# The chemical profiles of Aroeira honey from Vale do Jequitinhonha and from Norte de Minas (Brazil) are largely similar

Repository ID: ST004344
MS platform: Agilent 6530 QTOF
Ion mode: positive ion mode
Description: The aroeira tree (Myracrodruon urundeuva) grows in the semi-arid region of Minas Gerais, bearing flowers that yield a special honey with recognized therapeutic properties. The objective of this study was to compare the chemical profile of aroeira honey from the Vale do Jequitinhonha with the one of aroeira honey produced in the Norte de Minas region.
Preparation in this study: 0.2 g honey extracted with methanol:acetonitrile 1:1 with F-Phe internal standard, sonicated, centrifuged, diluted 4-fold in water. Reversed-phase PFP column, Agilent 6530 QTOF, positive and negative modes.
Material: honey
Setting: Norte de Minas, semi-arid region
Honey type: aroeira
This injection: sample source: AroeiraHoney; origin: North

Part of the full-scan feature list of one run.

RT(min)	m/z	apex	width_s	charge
5.32	109.102	1.0e3	22	-
5.32	204.058	9.7e2	21	-
5.33	133.100	9.9e2	8	-
5.33	331.323	9.6e2	5	-
5.33	114.969	9.5e2	3	-
5.34	308.115	1.4e3	19	-
5.34	125.023	1.2e3	17	-
5.34	419.317	1.1e3	18	-
5.34	943.992	1.0e3	11	-
5.34	303.147	9.6e2	7	-
5.36	241.944	2.1e3	30	-
5.38	178.097	1.4e3	4	-
5.39	181.097	2.5e3	7	-
5.39	120.909	1.0e3	10	-
5.39	282.137	9.9e2	4	-
5.40	161.063	1.5e3	8	-
5.40	254.995	1.1e3	8	-
5.40	122.056	1.0e3	10	-
5.40	214.145	1.4e3	7	-
5.40	234.157	1.3e3	5	-
5.41	178.099	1.5e3	6	-
5.41	142.124	1.3e3	6	-
5.41	456.208	1.2e3	17	-
5.42	237.087	3.0e3	7	1
5.42	382.148	1.0e3	16	-
5.43	259.069	1.1e3	6	-
5.43	219.076	1.0e3	7	-
5.43	148.040	1.0e3	7	-
5.44	478.390	2.2e3	6	1
5.44	182.996	2.0e3	5	-
5.44	158.996	9.8e2	12	-
5.45	244.942	1.9e3	90	-
5.45	128.050	1.9e3	6	-
5.45	114.951	1.0e3	4	-
5.46	456.211	1.3e3	4	-
5.46	126.948	9.7e2	4	-
5.46	170.996	1.2e3	17	-
5.46	194.120	1.1e3	11	-
5.46	277.146	9.6e2	3	-
5.48	339.126	1.9e3	11	-
5.48	149.062	1.2e3	6	-
5.49	122.967	2.0e3	7	-
5.49	122.053	1.0e3	4	-
5.50	129.103	1.4e3	6	-
5.50	216.124	1.0e3	11	-
5.51	141.003	1.3e3	12	-
5.51	352.197	9.8e2	5	-
5.52	149.056	1.6e3	4	-
5.53	394.206	1.6e3	12	-
5.53	291.070	1.3e3	6	-
5.55	221.092	1.1e3	8	-
5.55	365.136	1.1e3	7	-
5.55	405.128	9.7e2	5	-
5.56	110.035	1.1e3	4	-
5.57	137.963	1.3e3	6	-
5.57	252.170	1.2e3	9	-
5.58	241.156	1.7e3	9	-
5.58	134.895	1.2e3	5	-
5.59	320.123	1.4e3	6	-
5.59	124.039	1.1e3	7	-
5.60	102.128	2.5e3	20	-
5.61	122.067	1.5e3	5	-
5.62	162.103	4.4e3	4	-
5.63	128.951	3.5e3	104	-
5.63	103.055	1.1e3	4	-
5.63	236.148	1.1e3	18	-
5.64	161.059	1.2e3	9	-
5.64	126.967	1.1e3	36	-
5.64	104.008	9.8e2	9	-
5.64	126.949	9.6e2	27	-
5.65	365.106	1.7e3	17	-
5.65	297.239	1.2e3	9	-
5.65	175.917	9.8e2	9	-
5.65	180.972	9.6e2	4	-
5.65	219.047	9.5e2	17	-
5.66	275.111	4.3e3	6	-
5.66	393.299	1.6e3	10	-
5.67	381.144	2.9e3	41	-
5.67	170.998	1.1e3	9	-
5.67	392.291	9.6e2	4	-
5.67	149.055	1.5e3	3	-
5.68	146.060	4.4e3	5	-
5.68	320.112	1.6e3	6	-
5.68	167.031	9.6e2	7	-
5.69	250.088	1.2e3	5	-
5.69	109.942	1.0e3	4	-
5.69	229.058	9.9e2	5	-
5.70	130.065	1.5e3	5	-
5.71	144.102	1.3e3	20	-
5.73	231.075	1.8e3	6	-
5.73	241.153	1.7e3	4	-
5.73	152.981	1.5e3	35	-
5.73	292.174	1.0e3	5	-
5.73	216.122	9.6e2	10	-
5.73	203.081	9.8e2	7	-
5.74	366.266	1.8e3	7	-
5.77	506.421	1.3e3	8	-
5.78	170.995	1.2e3	9	-
5.78	140.986	9.6e2	5	-
5.80	272.149	1.3e3	8	-
5.81	114.947	1.3e3	3	-
5.82	142.947	1.0e3	6	-
5.83	254.140	1.1e3	5	-
5.84	170.998	1.4e3	5	-
5.86	252.171	1.6e3	5	-
5.86	134.942	1.2e3	9	-
5.87	127.072	1.1e3	8	-
5.88	393.297	1.1e3	13	-
5.88	186.970	1.0e3	6	-
5.89	265.023	1.6e3	16	-
5.89	339.154	1.7e3	6	-
5.90	322.129	2.4e3	4	1
5.90	543.182	2.1e3	5	1
5.90	141.002	1.3e3	13	-
5.91	122.968	1.9e3	20	-
5.92	162.132	1.2e3	11	-
5.92	113.060	1.1e3	7	-
5.93	149.057	1.6e3	4	-
5.93	364.197	1.1e3	5	-
5.94	160.076	2.3e3	5	-
5.94	137.964	1.2e3	17	-
5.94	115.930	1.0e3	5	-
5.94	351.121	1.4e3	4	-
5.94	161.063	1.4e3	4	-
5.94	272.147	1.1e3	9	-
5.95	127.040	2.0e3	7	-
5.96	383.145	2.8e3	6	-
5.96	254.995	9.8e2	11	-
5.97	193.930	1.1e3	4	-
5.97	233.211	1.0e3	4	-
5.98	170.995	1.4e3	17	-
5.99	216.979	1.2e3	10	-
6.00	252.170	1.7e3	10	-
6.00	234.159	3.8e3	25	-
6.01	114.967	1.0e3	4	-
6.02	190.144	4.4e3	5	-
6.02	176.092	3.2e3	27	-
6.02	394.206	1.5e3	13	-
6.02	441.801	9.8e2	28	-
6.03	130.123	2.4e3	10	-
6.03	304.173	1.5e3	4	-
6.03	157.007	9.6e2	4	-
6.05	109.944	1.9e3	3	-
6.05	122.097	2.9e3	3	-
6.05	161.060	1.7e3	16	-
6.05	107.068	1.3e3	2	-
6.05	109.102	1.2e3	8	-
6.06	923.013	4.0e3	17	1
6.07	244.940	1.4e3	4	-
6.07	105.035	1.2e3	8	-
6.07	140.985	1.1e3	6	-
6.08	121.029	3.1e3	18	-
6.08	142.947	9.6e2	8	-
6.08	252.124	9.6e2	5	-
6.09	214.144	3.4e3	26	-
6.09	126.948	1.1e3	8	-
6.09	511.192	1.1e3	5	-
6.09	172.134	9.7e2	12	-
6.11	414.270	1.6e3	32	-
6.11	943.992	1.0e3	16	-
6.12	316.993	9.9e2	19	-
6.13	179.070	1.2e3	15	-
6.14	216.125	1.2e3	5	-
6.14	180.101	1.1e3	7	-
6.14	111.045	1.0e3	13	-
6.15	135.044	1.7e3	16	-
6.15	134.896	1.1e3	5	-
6.15	126.968	9.5e2	9	-
6.16	393.298	1.9e3	25	-
6.16	136.062	1.2e3	8	-
6.17	490.193	2.3e3	6	-
6.17	282.120	1.6e3	4	-
6.17	124.961	1.2e3	13	-
6.17	271.267	1.1e3	5	-
6.17	114.949	1.0e3	13	-
6.17	115.039	9.5e2	9	-
6.18	365.136	2.3e3	3	-
6.18	140.960	1.3e3	8	-
6.19	194.118	2.8e3	28	1
6.19	149.058	1.7e3	5	-
6.19	329.173	1.6e3	13	-
6.19	124.040	1.0e3	5	-
6.19	347.126	1.0e3	5	-
6.20	297.240	2.2e3	15	-
6.20	149.062	2.0e3	9	-
6.20	315.157	1.4e3	20	-
6.20	135.081	9.6e2	5	-
6.21	381.144	3.1e3	25	-
6.21	352.195	1.9e3	5	-
6.21	279.159	1.5e3	52	-
6.21	167.035	1.5e3	12	-
6.21	245.079	1.1e3	11	-
6.21	173.072	2.3e3	5	-
6.21	394.209	1.5e3	9	-
6.21	273.183	1.2e3	16	-
6.22	107.050	1.4e3	5	-
6.22	198.931	1.0e3	13	-
6.23	318.155	1.0e3	6	-
6.24	351.120	2.1e3	5	-
6.24	214.144	1.9e3	8	-
